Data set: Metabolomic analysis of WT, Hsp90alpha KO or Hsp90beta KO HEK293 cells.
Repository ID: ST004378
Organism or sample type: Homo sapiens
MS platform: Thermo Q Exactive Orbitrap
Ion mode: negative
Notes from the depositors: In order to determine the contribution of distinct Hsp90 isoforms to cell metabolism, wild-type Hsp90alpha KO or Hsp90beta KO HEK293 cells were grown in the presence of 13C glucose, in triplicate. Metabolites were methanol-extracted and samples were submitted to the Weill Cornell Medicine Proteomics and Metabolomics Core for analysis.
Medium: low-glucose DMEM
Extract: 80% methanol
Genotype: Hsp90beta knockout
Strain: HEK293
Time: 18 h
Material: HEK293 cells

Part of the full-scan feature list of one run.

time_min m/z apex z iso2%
11.90 432.096 1.3e6 1 -
11.90 156.030 7.6e5 - -
11.92 138.020 3.5e6 - -
11.96 78.959 3.7e6 - -
11.96 75.009 7.7e5 - -
11.96 349.089 6.9e5 1 9
11.96 175.038 6.6e5 - -
11.96 322.046 6.3e5 - -
11.98 174.041 1.9e8 1 3
11.98 130.051 3.8e6 1 3
11.98 114.020 1.3e6 1 -
12.00 89.024 3.6e6 - -
12.00 385.077 1.6e6 1 7
12.00 92.034 1.3e6 - -
12.00 156.030 1.1e6 1 5
12.02 210.028 6.2e7 1 1
12.02 421.064 6.0e6 1 2
12.02 192.018 5.5e6 1 -
12.02 78.959 4.1e6 - -
12.02 632.106 1.5e6 1 5
12.02 273.038 8.0e5 1 -
12.02 843.154 6.8e5 1 -
12.04 120.981 6.6e5 - -
12.04 211.026 6.5e5 - -
12.06 119.035 6.3e6 - -
12.06 427.026 7.0e5 - -
12.08 130.087 1.1e6 - -
12.08 203.067 6.4e5 - -
12.12 426.022 5.9e6 - -
12.12 138.020 3.5e6 - -
12.12 347.049 5.8e5 - -
12.14 96.970 1.3e7 - -
12.14 431.039 1.6e6 - -
12.14 333.059 7.8e5 1 -
12.14 428.028 5.7e5 - -
12.16 606.077 1.0e7 1 13
12.16 119.035 6.1e6 - -
12.16 611.096 2.7e6 - -
12.16 612.100 2.1e6 1 27
12.16 609.087 1.0e6 1 -
12.16 617.116 9.2e5 1 15
12.16 519.041 6.9e5 1 -
12.18 302.533 2.1e6 2 -
12.18 305.042 6.1e5 1 -
12.18 132.946 5.7e5 - -
12.20 308.005 2.4e6 1 2
12.20 269.978 9.1e5 - -
12.20 172.001 8.5e5 - -
12.20 272.018 7.6e5 - -
12.22 405.982 2.1e6 1 3
12.22 503.959 7.4e5 - -
12.24 138.020 3.5e6 - -
12.24 402.995 1.2e6 1 14
12.26 132.946 3.5e6 - -
12.26 117.019 3.1e6 - -
12.26 158.925 9.3e5 - -
12.28 96.971 2.4e6 1 -
12.28 112.999 5.8e5 - -
12.30 194.939 1.7e6 - -
12.30 134.943 1.3e6 - -
12.32 78.959 9.8e6 - -
12.32 132.946 4.0e6 - -
12.32 117.019 3.6e6 1 7
12.32 488.877 1.8e6 - -
12.32 194.937 1.6e6 - -
12.32 189.052 8.3e5 - -
12.32 176.928 6.0e5 - -
12.34 96.970 1.8e8 1 1
12.34 292.923 6.1e7 1 3
12.34 390.900 7.0e6 - -
12.34 158.925 1.1e6 - -
12.36 194.946 2.2e8 1 2
12.36 176.936 7.0e7 - -
12.36 134.943 1.4e6 - -
12.36 147.030 1.3e6 1 9
12.36 156.991 9.8e5 - -
12.38 96.967 1.3e6 - -
12.38 178.940 1.1e6 - -
12.38 75.009 6.8e5 - -
12.40 216.928 7.4e5 - -
12.42 119.035 5.8e6 - -
12.42 287.995 6.1e5 1 -
12.44 112.040 1.2e6 1 -
12.44 190.018 1.0e6 - -
12.44 414.846 9.8e5 - -
12.44 96.973 9.6e5 1 -
12.46 194.939 1.3e6 - -
12.48 586.857 8.5e5 - -
12.50 96.970 1.1e8 - -
12.55 128.035 6.3e6 - -
12.57 112.986 1.5e6 - -
12.57 512.823 1.3e6 - -
12.57 265.043 9.4e5 - -
12.57 194.957 7.4e5 - -
12.59 138.020 3.7e6 - -
12.59 145.014 7.7e5 - -
12.61 119.035 6.2e6 - -
12.61 75.009 6.9e5 - -
12.61 134.943 5.9e5 - -
12.63 196.895 1.2e6 - -
